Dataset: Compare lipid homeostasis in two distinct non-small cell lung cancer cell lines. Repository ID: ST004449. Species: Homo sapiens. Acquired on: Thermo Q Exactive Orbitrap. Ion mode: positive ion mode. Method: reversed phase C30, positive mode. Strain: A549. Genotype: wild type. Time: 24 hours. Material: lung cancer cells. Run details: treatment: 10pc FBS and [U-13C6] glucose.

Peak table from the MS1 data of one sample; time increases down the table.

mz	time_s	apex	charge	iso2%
851.6234	1412	2.5e5	-	-
781.6932	1412	2.4e5	-	-
971.8940	1412	2.3e5	-	-
900.8792	1412	2.3e5	-	-
210.2046	1412	2.0e5	-	-
856.7335	1412	2.0e5	-	-
389.0646	1413	1.4e6	-	-
935.8386	1413	9.7e5	1	108
829.7769	1413	7.5e5	-	-
727.7143	1413	6.6e5	-	-
934.8349	1413	6.1e5	-	-
815.8048	1413	5.1e5	1	91
809.7822	1413	5.1e5	1	-
819.8164	1413	5.0e5	-	-
825.8366	1413	3.4e5	-	-
797.6872	1413	3.1e5	-	-
803.7637	1413	3.0e5	-	-
827.8430	1413	3.0e5	-	-
824.8324	1413	2.8e5	-	-
548.4263	1413	2.7e5	-	-
791.5622	1413	2.6e5	-	-
855.8684	1413	2.4e5	-	-
824.7674	1414	1.1e6	-	-
907.8297	1414	6.7e5	-	-
893.8582	1414	6.4e5	-	-
811.7901	1414	6.3e5	1	87
799.7459	1414	5.5e5	-	-
821.8234	1414	5.3e5	1	53
807.7762	1414	4.7e5	-	-
808.7785	1414	4.4e5	-	-
820.8198	1414	4.3e5	-	-
917.8656	1414	3.9e5	-	-
805.7692	1414	3.8e5	1	-
942.8652	1414	3.3e5	-	-
635.4887	1414	2.6e5	-	-
816.7164	1414	2.2e5	-	-
879.8793	1415	2.1e5	-	-
920.8794	1416	2.2e5	-	-
786.7448	1416	2.2e5	-	-
399.1774	1416	2.0e5	-	-
